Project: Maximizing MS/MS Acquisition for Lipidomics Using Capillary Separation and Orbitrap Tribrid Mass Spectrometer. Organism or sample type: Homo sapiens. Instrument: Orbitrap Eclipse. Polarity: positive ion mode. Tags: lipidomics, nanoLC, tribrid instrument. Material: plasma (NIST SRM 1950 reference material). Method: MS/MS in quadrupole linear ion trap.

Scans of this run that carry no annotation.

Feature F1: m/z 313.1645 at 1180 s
56.958 <38>
91.064 <1000>
149.024 <453>

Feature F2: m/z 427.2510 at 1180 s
56.991 <93>
71.083 <145>
81.112 <39>
121.116 <116>
139.111 <291>
185.144 <256>
197.097 <33>
203.139 <1000>
213.038 <58>
215.005 <73>
228.960 <229>
265.094 <81>
279.099 <70>
281.158 <84>
295.117 <49>
297.085 <120>
327.170 <42>
347.178 <34>

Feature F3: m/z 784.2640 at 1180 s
69.059 <91>
71.032 <165>
81.021 <236>
83.042 <163>
85.048 <184>
93.000 <35>
95.122 <435>
107.105 <44>
109.148 <283>
111.059 <90>
113.091 <32>
125.134 <36>
137.006 <140>
151.137 <40>
167.050 <37>
184.113 <541>
245.274 <46>
249.204 <78>
251.303 <235>
262.260 <121>
263.221 <1000>
267.252 <225>
280.340 <226>
306.200 <288>
310.285 <41>
328.202 <393>
489.959 <43>
517.891 <107>
518.258 <45>
602.072 <38>
740.261 <31>

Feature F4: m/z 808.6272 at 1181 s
86.060 <42>
184.095 <590>
408.455 <1000>
423.386 <289>

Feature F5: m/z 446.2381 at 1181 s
56.982 <153>
71.065 <130>
73.035 <237>
74.060 <114>
81.024 <79>
91.011 <190>
91.967 <74>
95.009 <73>
99.047 <1000>
102.098 <183>
119.063 <116>
123.121 <146>
135.076 <85>
149.036 <173>
149.900 <95>
150.953 <78>
159.072 <478>
167.059 <125>
167.922 <86>
184.213 <76>
185.123 <129>
186.094 <91>
202.079 <158>
203.154 <378>
204.102 <389>
205.071 <127>
269.150 <102>
285.143 <139>
334.729 <119>
335.254 <229>
341.968 <211>
355.188 <90>
358.931 <356>
359.927 <867>
369.353 <421>
428.215 <308>

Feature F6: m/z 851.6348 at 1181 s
84.095 <39>
101.965 <86>
123.156 <137>
183.991 <82>
202.111 <231>
203.055 <46>
284.146 <164>
285.286 <100>
286.332 <46>
311.341 <59>
312.257 <72>
313.376 <36>
325.272 <39>
365.317 <32>
368.397 <655>
369.380 <1000>
370.397 <515>
394.379 <40>
395.410 <53>
396.404 <32>
402.255 <31>
403.282 <73>
511.300 <76>
569.314 <34>
651.471 <42>
652.533 <112>
653.617 <290>
735.631 <52>

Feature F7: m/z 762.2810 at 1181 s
69.027 <126>
81.105 <152>
83.117 <342>
97.952 <129>
111.131 <180>
112.142 <106>
137.858 <121>
183.971 <448>
185.141 <156>
240.193 <269>
241.253 <147>
266.055 <124>
267.206 <511>
299.980 <96>
328.233 <158>
336.178 <99>
358.882 <102>
363.306 <190>
377.436 <100>
413.147 <196>
420.053 <123>
434.349 <119>
465.768 <131>
471.042 <94>
489.805 <472>
490.116 <530>
491.088 <750>
534.015 <420>
534.356 <198>
535.139 <302>
577.101 <193>
593.201 <121>
636.704 <101>
689.326 <114>
701.536 <109>
745.309 <1000>

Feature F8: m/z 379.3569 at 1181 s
54.900 <53>
56.941 <247>
57.931 <42>
66.991 <38>
69.060 <202>
71.059 <87>
80.960 <136>
83.018 <205>
85.089 <39>
95.082 <167>
97.131 <224>
109.115 <93>
111.039 <159>
123.137 <117>
125.078 <32>
136.994 <33>
142.999 <41>
165.147 <63>
202.154 <34>
232.138 <81>
250.048 <74>
265.021 <140>
266.078 <539>
267.126 <657>
319.152 <43>
321.233 <36>
322.091 <286>
323.199 <1000>

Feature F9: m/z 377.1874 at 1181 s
57.017 <118>
265.089 <1000>
321.190 <929>

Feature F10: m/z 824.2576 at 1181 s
83.117 <35>
86.090 <64>
97.118 <33>
109.106 <31>
184.047 <1000>
340.129 <46>
423.257 <501>
424.263 <608>
489.973 <32>
548.934 <44>
567.944 <67>
570.380 <35>
806.582 <101>

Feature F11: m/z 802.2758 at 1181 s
69.041 <61>
70.918 <50>
81.096 <70>
82.973 <122>
84.983 <85>
95.042 <155>
96.058 <57>
97.114 <158>
107.039 <114>
111.020 <120>
123.067 <124>
123.937 <58>
137.111 <52>
148.091 <56>
149.070 <49>
184.021 <256>
212.183 <104>
246.189 <121>
252.057 <196>
263.231 <494>
264.088 <433>
280.222 <293>
280.888 <57>
281.322 <1000>
282.248 <570>
301.176 <61>
306.165 <205>
307.341 <231>
315.195 <53>
325.320 <72>
413.309 <783>
461.001 <54>
490.902 <54>
630.231 <72>
785.292 <372>
786.351 <66>

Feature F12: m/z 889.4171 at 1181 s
80.884 <60>
88.098 <106>
100.018 <126>
101.052 <176>
102.136 <1000>
168.864 <50>
184.033 <316>
227.202 <109>
228.254 <75>
265.109 <60>
279.290 <48>
299.070 <68>
314.932 <71>
400.972 <57>
408.394 <49>
424.210 <72>
427.283 <124>
427.705 <57>
429.010 <47>
438.194 <81>
447.015 <50>
452.815 <51>
526.661 <71>
556.002 <75>
564.078 <56>
568.439 <557>
569.251 <77>
616.468 <65>
672.472 <51>
675.214 <66>
711.583 <54>
726.497 <56>
786.791 <49>
802.025 <104>
829.552 <73>
872.168 <68>

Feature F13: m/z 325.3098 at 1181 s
55.009 <52>
56.954 <287>
67.026 <33>
68.984 <1000>
71.046 <87>
81.045 <80>
83.111 <134>
84.994 <60>
95.053 <107>
97.106 <73>
109.123 <44>
111.119 <47>
123.165 <42>
135.149 <58>
149.003 <42>
156.925 <45>
163.112 <49>
185.209 <32>
187.086 <43>
199.121 <48>
201.152 <34>
211.059 <42>
213.046 <163>
227.112 <35>
251.046 <31>
269.226 <338>
283.103 <33>
307.209 <53>

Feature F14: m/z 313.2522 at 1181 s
56.975 <41>
91.030 <1000>
99.068 <33>
148.994 <475>

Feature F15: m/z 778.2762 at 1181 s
73.988 <336>
95.071 <261>
142.117 <695>
142.866 <198>
181.193 <235>
184.110 <926>
210.186 <202>
228.281 <208>
264.293 <238>
266.201 <195>
340.400 <440>
369.152 <280>
379.260 <426>
411.000 <251>
423.150 <582>
429.880 <218>
430.367 <202>
486.992 <329>
490.156 <649>
512.585 <233>
518.252 <350>
533.962 <816>
545.992 <478>
581.289 <348>
581.779 <222>
590.086 <309>
603.896 <205>
609.088 <248>
636.386 <365>
653.032 <250>
719.226 <331>
719.807 <327>
744.076 <322>
744.386 <1000>
744.730 <257>
762.230 <199>

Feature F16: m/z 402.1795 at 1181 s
57.001 <100>
73.046 <297>
90.957 <140>
95.010 <133>
99.006 <1000>
99.958 <395>
123.070 <104>
128.903 <157>
149.011 <316>
149.910 <179>
157.021 <99>
166.965 <190>
167.942 <118>
169.081 <115>
171.103 <263>
185.223 <100>
197.086 <205>
221.148 <377>
222.087 <519>
225.073 <889>
226.029 <922>
226.967 <128>
228.080 <154>
234.982 <103>
239.062 <517>
239.989 <729>
281.982 <104>
291.083 <394>
295.038 <232>
296.033 <584>
298.992 <192>
300.053 <468>
313.880 <105>
314.323 <290>
347.176 <429>
385.271 <251>

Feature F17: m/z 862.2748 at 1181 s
73.000 <193>
73.974 <206>
79.114 <230>
82.937 <379>
122.984 <158>
152.039 <152>
184.004 <1000>
206.042 <159>
240.047 <383>
255.251 <141>
283.323 <216>
310.212 <358>
387.115 <218>
387.449 <139>
456.672 <152>
461.123 <307>
474.241 <328>
490.054 <149>
533.980 <190>
556.871 <151>
584.773 <157>
587.348 <189>
589.998 <953>
634.165 <236>
643.039 <174>
666.541 <142>
678.473 <164>
679.741 <178>
706.004 <195>
713.688 <161>
715.950 <144>
736.490 <184>
756.694 <140>
772.188 <145>
803.571 <159>
844.482 <464>

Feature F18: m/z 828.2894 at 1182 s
556.932 <76>
570.034 <79>
584.015 <53>
598.171 <57>
599.097 <31>
612.090 <82>
626.166 <83>
640.180 <69>
654.157 <72>
668.206 <84>
682.259 <58>
696.169 <76>
711.213 <71>
740.300 <1000>
754.216 <149>
768.298 <54>
782.279 <48>
810.331 <62>

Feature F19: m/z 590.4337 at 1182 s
60.045 <39>
85.076 <53>
103.137 <586>
104.137 <1000>
105.098 <202>
133.046 <42>
184.087 <111>
329.089 <33>
423.274 <38>
450.288 <43>
479.331 <174>
531.341 <34>
535.314 <131>
573.499 <70>

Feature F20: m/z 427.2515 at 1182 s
56.973 <152>
71.057 <198>
72.066 <43>
81.100 <83>
122.088 <62>
131.122 <40>
139.118 <324>
140.096 <190>
148.984 <41>
185.121 <341>
186.136 <186>
197.012 <96>
197.979 <118>
199.018 <42>
203.161 <1000>
204.161 <704>
213.026 <149>
214.020 <128>
215.009 <200>
216.002 <199>
229.043 <649>
230.037 <654>
230.946 <107>
231.896 <79>
265.157 <201>
266.132 <285>
279.089 <145>
280.084 <288>
281.090 <181>
282.104 <302>
295.131 <90>
296.081 <168>
297.097 <239>
298.072 <426>
348.220 <190>
364.103 <95>

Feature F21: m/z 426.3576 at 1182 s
69.018 <32>
81.042 <71>
84.099 <36>
102.076 <46>
113.040 <390>
123.062 <272>
131.095 <456>
140.127 <65>
145.028 <40>
184.106 <120>
202.070 <451>
311.309 <376>
324.244 <60>
326.298 <1000>
326.893 <34>
339.320 <59>
341.216 <91>
368.396 <528>
402.195 <55>

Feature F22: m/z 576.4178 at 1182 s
88.033 <1000>
559.485 <57>

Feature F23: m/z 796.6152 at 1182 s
184.072 <94>
227.191 <1000>
613.476 <125>
737.512 <64>

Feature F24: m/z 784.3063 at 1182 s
68.987 <199>
71.067 <406>
81.047 <543>
83.098 <376>
85.075 <429>
85.992 <42>
95.078 <912>
97.103 <524>
98.959 <37>
109.088 <487>
111.145 <296>
123.132 <428>
124.088 <86>
125.117 <59>
137.160 <175>
151.013 <112>
165.045 <36>
166.066 <47>
184.025 <783>
249.233 <129>
251.101 <51>
262.223 <353>
263.215 <619>
266.304 <139>
267.274 <383>
278.204 <64>
280.221 <796>
284.340 <146>
306.206 <476>
328.377 <1000>
499.990 <53>
517.792 <135>
518.181 <176>
740.047 <55>
740.374 <73>
766.220 <71>

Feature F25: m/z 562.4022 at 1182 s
74.059 <1000>
87.991 <39>
102.021 <38>
321.094 <36>
377.200 <566>
433.244 <686>
489.354 <427>

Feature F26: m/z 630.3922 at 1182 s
88.096 <90>
102.048 <34>
123.008 <32>
124.843 <32>
133.138 <30>
142.102 <618>
143.059 <121>
184.045 <43>
202.124 <40>
224.941 <40>
321.141 <143>
322.094 <117>
363.169 <37>
377.142 <792>
378.236 <1000>
433.257 <416>
434.324 <856>
487.239 <50>
489.330 <182>
490.361 <618>
512.385 <42>
519.257 <35>
595.555 <35>
613.200 <74>

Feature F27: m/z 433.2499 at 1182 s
265.086 <117>
266.070 <131>
321.054 <263>
322.135 <546>
377.181 <205>
378.186 <1000>

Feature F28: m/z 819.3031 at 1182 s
81.048 <113>
85.104 <57>
86.071 <47>
95.125 <183>
97.018 <87>
109.127 <108>
161.048 <61>
184.066 <323>
185.081 <62>
193.056 <47>
211.224 <122>
229.256 <71>
236.913 <57>
245.297 <102>
251.053 <62>
263.205 <607>
268.330 <48>
278.247 <89>
280.309 <736>
281.271 <467>
284.069 <54>
306.246 <336>
310.228 <207>
359.326 <53>
374.942 <49>
387.279 <83>
419.395 <546>
419.857 <61>
423.221 <76>
450.006 <58>
526.476 <49>
671.222 <66>
740.300 <78>
768.352 <152>
773.345 <79>
784.247 <1000>

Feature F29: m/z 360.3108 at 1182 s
54.993 <181>
56.967 <338>
57.955 <67>
69.040 <238>
70.930 <126>
80.981 <256>
83.067 <168>
85.036 <163>
86.078 <80>
88.007 <62>
95.094 <179>
97.102 <320>
99.094 <1000>
99.972 <354>
101.105 <231>
102.034 <108>
105.042 <183>
109.107 <170>
110.100 <64>
111.088 <94>
115.130 <311>
123.076 <215>
142.037 <329>
149.076 <69>
163.020 <864>
193.111 <82>
203.210 <63>
215.920 <71>
217.231 <73>
226.924 <113>
265.169 <122>
267.219 <63>
270.918 <83>
324.224 <61>
342.232 <252>
343.216 <122>

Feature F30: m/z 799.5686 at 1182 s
102.103 <63>
123.035 <111>
184.038 <591>
311.247 <59>
312.374 <119>
368.362 <928>
369.349 <1000>
394.478 <87>
395.298 <41>

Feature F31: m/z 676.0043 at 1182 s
81.043 <73>
109.067 <128>
129.041 <68>
184.048 <319>
354.779 <92>
355.734 <269>
370.913 <91>
371.837 <62>
383.670 <517>
384.063 <230>
384.703 <90>
399.181 <137>
400.044 <73>
409.144 <69>
425.136 <134>
425.786 <790>
426.684 <72>
440.686 <312>
441.243 <117>
441.722 <121>
446.069 <69>
455.029 <71>
467.326 <78>
467.726 <619>
468.172 <148>
482.937 <223>
483.487 <78>
508.885 <112>
509.879 <832>
511.023 <90>
523.971 <93>
525.059 <505>
525.867 <63>
538.818 <73>
552.031 <1000>
583.822 <197>

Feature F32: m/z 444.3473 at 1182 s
56.906 <94>
71.084 <113>
121.077 <50>
139.110 <153>
179.093 <51>
185.140 <266>
203.124 <1000>
241.137 <46>
297.176 <131>
315.241 <47>
325.308 <61>
353.253 <145>
409.265 <49>

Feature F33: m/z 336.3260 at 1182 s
54.983 <356>
56.958 <400>
66.961 <255>
69.054 <709>
71.015 <418>
81.061 <788>
83.050 <654>
85.053 <245>
86.107 <137>
89.042 <123>
93.122 <132>
97.047 <806>
99.964 <211>
104.978 <152>
107.059 <236>
109.045 <1000>
111.094 <241>
114.105 <230>
119.110 <247>
121.087 <393>
123.089 <503>
133.091 <269>
135.114 <474>
137.157 <335>
147.148 <292>
149.077 <416>
151.022 <253>
175.027 <209>
202.004 <165>
203.205 <176>
204.926 <165>
218.901 <129>
275.242 <127>
280.157 <192>
301.333 <587>
319.180 <863>

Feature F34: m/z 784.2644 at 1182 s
69.076 <239>
71.025 <350>
81.001 <409>
82.079 <167>
83.064 <222>
85.097 <249>
86.094 <185>
95.051 <800>
97.101 <510>
98.127 <152>
109.137 <516>
110.087 <102>
111.151 <180>
123.151 <368>
124.126 <304>
125.037 <140>
137.093 <125>
151.085 <83>
184.145 <1000>
185.051 <138>
262.254 <145>
263.277 <449>
264.204 <363>
267.192 <431>
280.252 <430>
281.203 <620>
285.287 <117>
306.290 <263>
307.349 <327>
328.231 <336>
329.206 <782>
517.951 <184>
518.971 <96>
740.852 <89>
741.275 <92>
767.326 <85>

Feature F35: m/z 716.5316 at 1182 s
68.997 <141>
83.025 <85>
89.072 <101>
107.055 <72>
111.082 <91>
117.102 <69>
118.928 <79>
125.060 <170>
171.077 <183>
184.059 <379>
189.157 <266>
212.267 <217>
227.222 <890>
238.264 <64>
245.006 <71>
270.267 <63>
385.773 <136>
397.175 <1000>
397.744 <99>
415.200 <419>
415.656 <72>
427.855 <69>
489.754 <183>
490.091 <290>
490.486 <69>
511.384 <938>
511.825 <72>
533.601 <75>
534.071 <188>
544.353 <74>
579.954 <62>
593.299 <59>
606.760 <65>
681.523 <609>
698.380 <102>
699.550 <140>

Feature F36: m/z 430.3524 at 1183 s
56.984 <112>
84.933 <185>
99.052 <222>
103.089 <445>
116.124 <156>
117.049 <721>
123.061 <128>
134.071 <827>
135.123 <592>
149.052 <116>
203.188 <150>
205.134 <116>
214.929 <235>
216.025 <625>
216.957 <428>
229.959 <129>
231.031 <1000>
231.923 <482>
232.979 <195>
267.089 <283>
268.071 <438>
280.993 <203>
282.125 <380>
283.066 <354>
284.013 <410>
297.125 <152>
298.062 <312>
299.047 <509>
300.007 <296>
350.198 <204>
358.353 <123>
360.008 <337>
360.359 <160>
366.300 <187>
412.292 <139>
413.467 <111>

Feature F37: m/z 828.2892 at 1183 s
124.124 <50>
557.050 <41>
557.866 <45>
570.977 <43>
585.037 <36>
598.082 <48>
599.015 <52>
612.059 <34>
613.014 <72>
614.238 <37>
627.113 <48>
641.126 <38>
655.016 <58>
668.209 <47>
669.160 <83>
683.095 <42>
697.259 <63>
711.110 <32>
712.228 <57>
740.222 <207>
741.186 <1000>
755.174 <47>

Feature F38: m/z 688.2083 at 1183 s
69.019 <162>
74.011 <46>
83.062 <124>
97.126 <163>
111.129 <112>
140.057 <37>
184.215 <200>
210.170 <97>
228.130 <61>
490.084 <1000>
534.059 <311>
644.295 <50>

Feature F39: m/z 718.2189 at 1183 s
66.957 <132>
68.975 <51>
70.091 <35>
81.057 <264>
83.040 <152>
84.074 <43>
97.039 <235>
98.001 <76>
100.113 <53>
109.105 <321>
111.077 <35>
112.097 <97>
123.054 <320>
126.142 <94>
137.153 <93>
140.130 <72>
154.102 <51>
166.105 <59>
179.164 <40>
183.944 <93>
196.158 <283>
204.137 <33>
205.105 <55>
222.197 <522>
240.214 <1000>
428.853 <35>
470.963 <38>
513.090 <32>

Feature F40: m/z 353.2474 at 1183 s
56.967 <616>
68.943 <51>
70.924 <38>
81.062 <31>
83.081 <55>
85.075 <40>
95.007 <38>
99.130 <54>
109.079 <38>
111.123 <39>
123.086 <78>
165.109 <35>
201.080 <35>
223.118 <120>
241.118 <1000>
269.233 <37>
279.125 <265>
297.116 <860>
335.213 <123>
